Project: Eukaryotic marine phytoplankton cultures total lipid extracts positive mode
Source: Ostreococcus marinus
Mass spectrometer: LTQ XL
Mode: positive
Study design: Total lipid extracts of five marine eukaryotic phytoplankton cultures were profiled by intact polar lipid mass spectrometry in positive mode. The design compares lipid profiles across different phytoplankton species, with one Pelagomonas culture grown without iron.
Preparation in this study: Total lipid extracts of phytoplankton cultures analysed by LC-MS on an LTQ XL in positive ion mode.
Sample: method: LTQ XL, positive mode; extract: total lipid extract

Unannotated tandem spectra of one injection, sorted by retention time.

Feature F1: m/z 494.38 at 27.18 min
#peak_mz,abundance
236.0833,100
476.2695,63
477.3394,20
143.9353,9
237.1451,7
373.2169,3
290.1602,3
218.1037,3
425.2740,3
159.0530,2
358.2949,2
438.2657,2

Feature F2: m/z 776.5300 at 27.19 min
#peak_mz,abundance
758.2866,100
546.3643,38
759.4002,23
448.3057,22
528.3492,21
466.2858,19
547.4062,14
529.2841,7
449.3746,5
343.0413,4
714.3247,4
344.1055,4
548.3655,4
467.2670,4
309.0649,3
300.2124,3
299.0775,3
265.0347,2
670.3646,2

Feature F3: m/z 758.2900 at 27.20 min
#peak_mz,abundance
548.2092,100
342.9529,89
714.3273,66
344.1389,59
547.2452,53
220.9432,52
353.1122,51
670.3864,50
300.0012,47
310.0213,43
309.2333,41
299.1081,36
564.2332,32
265.0478,30
354.0208,29
485.4096,27
713.0802,25
626.2363,22
255.9669,21
652.4161,21
625.1703,21
669.4102,21

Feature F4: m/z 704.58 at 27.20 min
#peak_mz,abundance
446.3665,100
494.3304,65
474.3376,57
476.3247,47
466.3298,40
448.3036,31
428.2943,31
456.3491,27
447.3854,21
495.3560,19
475.4623,17
477.3076,16
467.2836,10
449.2830,8
236.1713,7
457.4636,7
429.2905,7
686.2896,3
325.1941,2

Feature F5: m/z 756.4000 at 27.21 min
#peak_mz,abundance
495.3741,100
511.2141,92
496.3696,84
285.1873,74
494.3260,65
476.3501,46
478.3212,40
497.4166,25
477.3220,14
479.3239,11
754.5652,11
498.3629,10
522.3690,9
437.1808,9
513.0063,8
721.2686,6
236.1485,5
523.3665,5
468.2539,5
452.3661,3
470.4178,3
450.3485,3

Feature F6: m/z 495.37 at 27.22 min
#peak_mz,abundance
236.1526,100
476.2415,42
478.3162,40
211.1374,21
477.3299,10
237.2356,9
144.0934,8
374.2762,2
161.9628,2
290.1097,2

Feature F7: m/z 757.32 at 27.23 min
#peak_mz,abundance
343.1969,100
547.2470,88
299.2101,68
265.0679,49
221.0847,35
713.3651,35
353.3134,33
669.3401,32
397.3046,30
309.2534,29
459.1985,24
581.2759,21
537.4039,20
493.3549,19
503.3061,18
529.0389,16
223.1645,16
449.2638,14
267.2215,12
441.2452,12
739.1967,11
625.3909,11

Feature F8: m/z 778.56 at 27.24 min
#peak_mz,abundance
520.3403,100
494.3837,75
476.2759,50
502.2819,47
521.3711,30
547.3921,29
546.4122,20
760.3572,18
495.4423,15
477.3571,15
467.3303,12
529.4485,12
548.4258,11
503.4340,10
466.3464,10
448.2684,9
449.3290,8
528.3499,8
450.3101,5
236.1458,4
468.3525,4
530.4802,4

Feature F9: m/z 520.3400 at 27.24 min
#peak_mz,abundance
236.1036,100
502.3067,81
503.3664,29
290.1580,11
237.2031,9
344.3374,6
384.2634,5
144.0116,3
411.2884,3
185.0961,3
159.8672,2
385.3296,2
424.4890,2

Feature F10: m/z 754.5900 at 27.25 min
#peak_mz,abundance
494.3170,100
496.3813,100
495.3074,81
476.3265,63
477.3212,46
478.3096,40
497.4501,25
523.3912,21
522.3866,20
466.4582,10
504.4749,9
467.2897,9
479.4477,9
505.4119,8
236.0595,7
468.4205,7
449.3732,7
448.2755,6
450.4280,6
520.3497,6
524.4510,5
521.3582,4

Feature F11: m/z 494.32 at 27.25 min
#peak_mz,abundance
236.1273,100
476.3238,69
477.3968,43
237.1704,30
144.0382,6
290.1659,6
175.0424,4
373.2084,3
398.1024,3
200.0606,3
291.1803,3
346.2212,2

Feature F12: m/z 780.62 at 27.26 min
#peak_mz,abundance
522.3756,100
494.3096,74
476.2977,59
521.3356,44
495.3132,43
504.3514,40
477.4389,32
523.3748,29
520.3364,26
502.4024,16
503.4018,15
505.4370,11
496.3622,11
547.3655,6
478.3815,6
236.1393,5
546.3271,4
373.2597,3
548.4321,3
529.3821,2
549.5091,2

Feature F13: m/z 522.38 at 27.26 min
#peak_mz,abundance
236.0888,100
504.3767,70
237.1834,31
503.3626,25
290.2931,16
505.4222,12
144.0241,6
467.3311,4
178.1246,3
200.9956,3
372.3676,3
291.1685,3
241.2587,3
424.1694,3
443.3142,3
361.3447,2
238.1730,2
162.1712,2
234.9610,2

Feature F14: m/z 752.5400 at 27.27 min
#peak_mz,abundance
494.3087,100
476.2855,51
495.3467,27
522.2809,21
466.3618,14
477.3912,13
448.3182,12
504.3049,11
523.3492,6
236.0647,4
467.3377,3
373.2507,2
505.4045,2
520.3521,2
449.2745,2

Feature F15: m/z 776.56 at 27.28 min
#peak_mz,abundance
758.2932,100
546.3915,25
759.3559,20
448.3232,14
528.3589,14
466.2917,14
547.3932,10
548.2563,5
449.3445,4
344.0983,4
343.0814,4
529.4385,4
265.0461,3
670.3122,3
467.3108,3
300.1005,3
299.1190,2
309.1345,2
673.5322,2
714.3897,2

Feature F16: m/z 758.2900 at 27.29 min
#peak_mz,abundance
548.3804,100
714.3469,92
344.1899,60
343.0257,45
300.1170,44
547.3492,34
299.2007,33
670.3206,31
309.1489,27
265.0577,26
397.1733,26
538.2500,24
504.0002,23
353.1130,22
310.1665,20
582.3030,20
220.9839,20
398.1994,19
441.3188,18
626.3723,16
354.1838,15
713.5801,14

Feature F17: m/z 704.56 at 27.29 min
#peak_mz,abundance
446.3027,100
494.3259,81
476.3415,52
428.3464,40
474.3991,37
447.3399,26
466.3132,26
495.3458,19
456.3689,19
448.3048,15
475.5563,14
477.3367,12
236.1845,7
467.3506,7
449.2696,6
429.3273,6
457.3205,4
325.3017,3
200.1393,2

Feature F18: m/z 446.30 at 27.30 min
#peak_mz,abundance
236.0777,100
428.3145,55
285.2139,23
429.3894,19
237.0299,14
144.0300,6
369.2567,5
325.1820,3
218.2279,2

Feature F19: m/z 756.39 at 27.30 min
#peak_mz,abundance
495.3625,100
496.3845,88
511.1656,80
285.1768,72
494.3237,56
476.3458,42
478.3506,40
497.3835,22
477.3272,19
479.3895,11
498.4012,10
754.5280,9
512.5005,7
522.3849,7
721.3314,6
437.1285,6
513.1873,5
480.3867,4
523.3859,4
450.4021,4
504.4556,3
236.1218,3

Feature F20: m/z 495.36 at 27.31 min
#peak_mz,abundance
236.0758,100
478.3527,55
476.3943,34
211.0452,19
477.3130,16
237.0652,14
143.8613,9
238.1418,4
193.2326,3
162.0437,3
290.1122,2

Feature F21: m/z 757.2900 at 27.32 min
#peak_mz,abundance
343.0356,100
547.2551,84
713.3865,65
299.1022,49
265.0879,38
353.1397,33
669.3340,31
397.0812,22
309.2284,22
503.2155,20
441.0883,20
459.3288,17
537.1889,15
255.0338,14
267.2924,14
581.4487,13
485.2031,13
493.2298,12
625.3488,12
221.0680,11
562.7687,9
222.9673,8

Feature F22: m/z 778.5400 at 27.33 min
#peak_mz,abundance
520.3576,100
494.3649,78
476.2908,52
502.3404,38
521.4179,25
547.3069,24
546.3472,18
760.3035,17
495.4291,17
449.4051,14
448.3270,13
529.4586,13
467.3044,12
466.3398,10
477.4033,10
503.4639,10
548.4933,9
528.3698,8
468.4435,6
450.3854,5
236.2115,4
549.3963,3

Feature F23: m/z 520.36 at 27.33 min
#peak_mz,abundance
236.1294,100
502.3680,79
503.4239,29
290.2395,8
237.2143,7
304.2936,6
384.1417,4
171.1476,3
261.1394,3
159.1420,3
156.8639,3
185.0130,3
358.1200,3
145.0936,3
172.9891,2
372.4378,2
291.2633,2

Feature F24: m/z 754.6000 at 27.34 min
#peak_mz,abundance
494.4197,100
495.3360,98
496.3506,62
476.3286,56
477.3414,55
478.3394,33
523.3519,15
497.3209,14
522.3618,10
236.1234,8
467.3276,8
505.3650,7
479.4294,7
449.2689,6
466.3520,5
448.2444,5
468.3451,4
504.4410,3
520.3901,2
549.2736,2
450.3154,2

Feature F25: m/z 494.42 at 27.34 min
#peak_mz,abundance
236.1143,100
476.3495,55
477.3725,53
237.1699,26
144.0844,9
346.2382,4
290.2253,4
200.1240,3
161.8249,3
373.2655,2
334.1313,2
333.1624,2
398.3265,2

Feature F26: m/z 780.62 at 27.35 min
#peak_mz,abundance
522.3288,100
494.3406,75
476.2939,67
495.3614,43
521.3792,42
504.3732,40
520.3370,31
523.3491,30
477.3807,29
503.3675,22
502.3334,13
496.4259,9
505.3932,8
478.3954,6
547.3630,6
546.3367,5
548.5067,4
236.1929,4
549.3959,4
528.4808,3
373.2015,3
468.4313,3

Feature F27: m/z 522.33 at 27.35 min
#peak_mz,abundance
236.0597,100
504.3772,83
503.3456,26
505.4734,14
237.1510,11
290.2900,10
144.1117,4
218.0383,3
345.2011,3
385.2290,2
199.8445,2
234.2738,2
181.1958,2

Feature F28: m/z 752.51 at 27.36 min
#peak_mz,abundance
494.3130,100
476.2720,51
495.3934,25
477.3197,13
522.2844,11
466.2876,6
448.3152,5
504.3463,4
236.1416,3
523.4294,3

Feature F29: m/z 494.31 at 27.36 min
#peak_mz,abundance
236.0831,100
476.3092,83
477.3650,19
144.0321,6
237.0652,4
143.1099,4
304.1546,4
162.0887,4
160.9822,3
290.2692,3
424.3830,2

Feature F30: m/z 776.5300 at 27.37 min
#peak_mz,abundance
758.2620,100
759.3175,20
546.3094,17
448.3411,11
466.3213,10
528.3481,9
547.2842,8
343.1453,4
548.2803,4
344.0653,4
672.5459,3
309.0787,3
353.1100,3
714.3958,3
529.3308,3
449.3030,2
265.0490,2
300.1223,2
299.1473,2
345.1454,2
673.5131,2
670.3575,2
